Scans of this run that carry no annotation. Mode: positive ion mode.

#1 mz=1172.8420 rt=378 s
(758.5621,84.7)
(759.5707,40.2)
(780.5522,82.3)
(781.5537,34.7)
(782.5703,100.0)
(783.5837,56.2)
(804.5414,81.8)
(804.5688,53.3)
(805.5623,74.7)
(1172.8381,92.8)

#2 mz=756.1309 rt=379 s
(125.0032,3.0)
(184.0735,100.0)
(185.0697,3.7)
(733.5540,6.4)
(734.5558,3.7)

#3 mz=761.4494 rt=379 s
(124.9995,3.5)
(184.0737,100.0)
(185.0764,50.1)
(186.0779,37.3)
(187.0801,5.4)
(759.1303,7.4)

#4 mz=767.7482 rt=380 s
(184.0732,29.6)
(185.0758,4.2)
(626.5122,6.1)
(758.5685,96.4)
(759.5723,100.0)
(760.5750,12.6)

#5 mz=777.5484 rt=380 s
(184.0717,4.4)
(478.3268,13.3)
(502.3297,19.4)
(575.5037,7.7)
(649.4293,6.5)
(737.4443,2.4)
(758.5704,6.5)
(759.5649,3.2)
(775.0742,2.0)
(777.5422,100.0)

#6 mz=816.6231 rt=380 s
(184.0735,15.9)
(758.5682,100.0)
(816.6213,14.2)

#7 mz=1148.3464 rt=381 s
(184.0734,8.2)
(597.4826,3.0)
(721.4752,9.5)
(758.5710,87.6)
(759.5679,7.9)
(759.6010,2.5)
(780.5527,100.0)
(781.5555,10.7)
(1148.3402,21.8)

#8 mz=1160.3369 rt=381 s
(184.0740,16.9)
(721.4799,15.3)
(758.5687,80.3)
(759.5577,9.8)
(780.5469,100.0)
(781.5409,14.5)
(781.5756,15.0)
(782.5657,42.0)
(804.5537,51.0)
(1160.3431,59.4)

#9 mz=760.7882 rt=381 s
(86.0982,3.7)
(125.0009,8.6)
(184.0742,100.0)
(184.9635,3.8)
(185.0768,54.7)
(186.0785,34.9)
(497.3430,3.0)
(498.3443,2.7)
(758.1410,15.1)

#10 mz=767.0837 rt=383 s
(184.0743,18.4)
(758.5687,100.0)
(759.5728,12.5)

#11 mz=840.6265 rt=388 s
(184.0737,13.7)
(655.5591,42.6)
(782.5659,100.0)

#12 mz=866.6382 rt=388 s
(184.0737,10.6)
(808.5870,100.0)
(866.6348,18.6)

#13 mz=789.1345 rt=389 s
(184.0731,100.0)
(185.0761,48.6)
(186.0779,47.5)
(187.0812,12.1)
(604.5340,7.2)
(758.5546,8.0)
(772.5823,6.4)
(784.5558,7.5)
(784.5933,8.6)
(785.5568,5.5)

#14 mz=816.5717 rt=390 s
(184.0730,59.0)
(631.5626,8.6)
(675.5356,7.7)
(758.5709,100.0)
(808.5826,8.0)

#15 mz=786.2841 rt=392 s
(86.0974,2.9)
(124.9999,5.6)
(184.0733,100.0)
(185.0761,43.1)
(186.0778,16.4)
(784.0665,9.8)

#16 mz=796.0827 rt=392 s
(184.0729,100.0)
(579.5342,17.9)
(580.5372,7.6)
(623.4954,11.8)
(624.5015,8.5)
(747.4897,11.8)
(748.4891,8.7)
(784.5877,79.3)
(785.5844,66.8)
(796.0826,12.6)

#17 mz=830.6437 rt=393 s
(146.9816,3.3)
(184.0719,17.8)
(625.5145,6.9)
(647.4977,88.0)
(771.4897,100.0)
(772.5823,100.0)
(808.5825,7.0)
(809.5767,3.6)
(827.9188,3.4)

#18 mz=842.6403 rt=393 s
(184.0733,12.8)
(784.5826,100.0)
(842.6344,14.9)

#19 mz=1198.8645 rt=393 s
(184.0745,17.8)
(767.5652,10.7)
(772.5804,15.5)
(784.5775,100.0)
(785.5874,38.7)
(793.5955,23.2)
(806.5664,84.0)
(807.5757,19.4)
(808.5853,47.9)
(830.5694,32.4)

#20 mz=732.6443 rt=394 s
(86.0983,2.4)
(125.0008,5.2)
(184.0744,100.0)
(185.0771,37.1)
(714.5988,10.9)
(730.2620,6.7)

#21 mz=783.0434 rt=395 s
(124.9997,2.8)
(184.0739,100.0)
(185.0773,6.3)
(756.5526,2.3)
(758.5637,2.8)
(759.5859,2.7)
(780.5641,2.6)

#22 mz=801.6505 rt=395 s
(184.0735,26.3)
(185.0770,3.0)
(219.1752,2.2)
(742.5751,6.6)
(743.5748,100.0)
(772.5844,5.2)
(784.5875,9.2)
(794.5561,3.7)
(796.5865,4.7)
(801.6415,58.1)

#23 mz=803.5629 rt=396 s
(184.0734,17.5)
(185.0774,2.8)
(528.3419,5.7)
(744.5703,3.4)
(745.5457,2.7)
(745.5914,15.6)
(782.5822,2.7)
(784.5879,3.0)
(797.5725,3.6)
(803.5642,100.0)

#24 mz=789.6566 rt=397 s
(184.0726,31.0)
(606.4871,4.5)
(729.4797,2.6)
(730.4887,24.7)
(731.6042,100.0)
(772.5869,5.3)
(784.5890,5.0)

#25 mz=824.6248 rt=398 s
(184.0731,22.4)
(766.5752,100.0)
(824.6125,71.2)

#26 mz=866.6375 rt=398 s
(184.0730,10.5)
(808.5868,100.0)
(866.6328,20.3)

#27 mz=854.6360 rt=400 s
(184.0726,12.3)
(796.5820,100.0)
(854.6396,34.7)

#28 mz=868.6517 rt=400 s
(184.0731,10.3)
(810.5994,100.0)
(868.6526,17.3)

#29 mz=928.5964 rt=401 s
(184.0729,10.2)
(734.5688,100.0)
(928.5966,26.8)

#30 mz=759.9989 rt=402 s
(86.0981,2.4)
(125.0005,6.1)
(184.0743,100.0)
(185.0762,4.7)
(496.3384,4.0)
(758.1470,10.7)

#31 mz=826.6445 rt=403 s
(184.0739,15.6)
(768.5901,100.0)
(826.6398,24.1)

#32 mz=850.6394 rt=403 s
(184.0745,17.9)
(762.5817,4.8)
(763.6080,7.8)
(792.5897,100.0)

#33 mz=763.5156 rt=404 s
(124.9995,2.8)
(184.0739,100.0)
(185.0766,45.9)
(186.0784,36.4)
(187.0793,5.4)
(761.1445,10.1)

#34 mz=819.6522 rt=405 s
(184.0739,20.3)
(185.0768,3.3)
(760.5814,8.5)
(761.5879,100.0)

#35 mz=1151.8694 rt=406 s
(184.0735,9.2)
(723.4914,9.3)
(724.5115,2.8)
(760.5803,100.0)
(761.5887,41.7)
(762.5895,4.1)
(782.5661,98.8)
(783.5737,47.1)
(784.5566,2.6)
(1151.8644,39.8)

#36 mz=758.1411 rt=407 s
(124.9997,2.7)
(184.0742,100.0)
(185.0762,5.9)

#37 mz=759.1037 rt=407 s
(124.9996,2.5)
(184.0737,100.0)
(185.0753,16.0)

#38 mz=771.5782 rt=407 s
(124.9991,2.2)
(184.0736,100.0)
(185.0773,15.7)
(577.5216,2.4)
(599.4984,6.3)
(723.4912,10.0)
(760.5862,53.3)
(761.5864,8.5)
(762.5951,2.1)
(763.5876,2.4)

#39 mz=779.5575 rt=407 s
(184.0749,5.1)
(478.3359,7.2)
(504.3435,9.7)
(577.5378,3.8)
(596.5504,3.2)
(638.5499,3.7)
(651.4548,3.9)
(720.5365,10.2)
(760.5848,4.0)
(779.5546,100.0)

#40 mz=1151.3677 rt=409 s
(184.0733,7.1)
(723.5100,4.3)
(748.5817,5.4)
(759.5932,2.9)
(760.5875,87.5)
(761.5922,8.9)
(782.5671,100.0)
(783.5737,13.7)
(836.6166,3.0)
(1151.3549,21.9)

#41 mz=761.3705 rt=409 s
(86.0976,3.1)
(125.0001,7.2)
(184.0735,100.0)
(184.9625,2.8)
(185.0761,38.0)
(496.3406,2.1)
(497.3418,2.8)
(759.1505,13.7)

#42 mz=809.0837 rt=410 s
(184.0735,100.0)
(625.5198,19.3)
(626.5159,13.7)
(749.5109,18.4)
(750.5178,18.0)
(760.5856,33.4)
(761.5902,24.3)
(782.5676,36.1)
(783.5723,24.2)
(809.0795,11.0)

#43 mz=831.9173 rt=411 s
(184.0737,36.3)
(185.0768,2.9)
(649.5159,3.6)
(773.5908,2.4)
(786.6006,2.1)
(810.6030,96.3)
(811.6063,100.0)
(812.6101,14.6)

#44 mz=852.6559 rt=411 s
(184.0742,10.8)
(794.6066,100.0)
(852.6556,13.1)

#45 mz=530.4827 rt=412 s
(183.1714,2.9)
(257.2101,27.7)
(285.2437,14.2)
(313.2722,37.1)
(495.4408,100.0)
(495.6679,2.2)
(513.4558,5.1)
(530.4766,18.1)

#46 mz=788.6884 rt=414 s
(86.0976,3.3)
(124.9999,8.2)
(184.0732,100.0)
(184.9625,3.1)
(185.0757,56.3)
(186.0777,33.1)
(525.3728,3.4)
(526.3722,2.9)
(786.0807,18.8)

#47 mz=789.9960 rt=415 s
(124.9995,3.8)
(184.0733,100.0)
(185.0762,41.9)
(186.0776,29.7)
(187.0793,3.7)
(787.0732,4.5)

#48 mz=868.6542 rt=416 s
(184.0729,11.5)
(810.5997,100.0)
(868.6512,16.3)

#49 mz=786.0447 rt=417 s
(86.0975,3.8)
(124.9999,8.8)
(184.0734,100.0)
(184.9629,6.4)
(502.3274,2.8)
(524.3706,6.6)
(603.5331,2.5)
(784.0784,17.3)

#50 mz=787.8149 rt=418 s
(86.0975,4.5)
(125.0000,11.0)
(184.0728,100.0)
(184.8503,4.9)
(184.9623,6.7)
(185.0751,37.8)
(524.3693,4.4)
(525.3720,5.9)
(604.5339,3.9)
(785.0787,23.5)

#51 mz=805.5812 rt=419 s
(184.0746,5.5)
(502.3264,12.6)
(506.3607,11.6)
(603.5316,4.9)
(651.5356,2.4)
(663.4413,5.0)
(664.2702,1.9)
(786.5911,3.7)
(787.6259,1.9)
(805.5730,100.0)

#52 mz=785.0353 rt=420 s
(125.0002,2.5)
(184.0734,100.0)
(185.0756,7.1)
(760.5865,5.6)
(761.5858,3.4)
(782.5670,7.0)

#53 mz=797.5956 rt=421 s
(184.0737,100.0)
(185.0767,9.9)
(603.5313,2.9)
(625.5165,9.6)
(738.5129,3.2)
(749.5084,13.4)
(786.6002,93.1)
(787.6044,8.3)
(788.6124,2.9)
(795.0718,3.4)

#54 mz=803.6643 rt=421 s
(184.0737,25.2)
(185.0768,1.4)
(604.5320,1.6)
(743.5689,1.7)
(744.5832,1.8)
(745.5936,31.7)
(774.6052,1.1)
(786.5981,4.8)
(787.5922,0.9)
(803.6570,100.0)

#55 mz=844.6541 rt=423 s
(184.0740,11.5)
(786.5978,100.0)
(844.6516,14.9)

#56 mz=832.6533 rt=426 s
(184.0739,14.9)
(649.5166,7.0)
(773.5140,7.4)
(774.6016,100.0)
(812.6176,3.3)

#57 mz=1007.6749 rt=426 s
(184.0740,7.5)
(812.6146,15.4)
(813.6201,100.0)

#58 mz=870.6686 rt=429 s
(184.0741,10.4)
(812.6139,100.0)
(870.6682,13.6)

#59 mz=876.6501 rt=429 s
(184.0733,13.9)
(577.5136,3.3)
(603.5493,2.2)
(812.6136,11.8)
(817.5184,2.5)
(818.6084,100.0)
(834.6119,5.2)
(835.6150,3.7)
(858.5972,2.2)
(876.6495,29.9)

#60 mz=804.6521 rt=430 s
(184.0739,16.3)
(746.6091,100.0)
(804.6583,16.9)

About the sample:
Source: Homo sapiens
Material: fasted plasma
Clinical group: bipolar disorder (type I)
Method: positive mode QTOF
Dataset: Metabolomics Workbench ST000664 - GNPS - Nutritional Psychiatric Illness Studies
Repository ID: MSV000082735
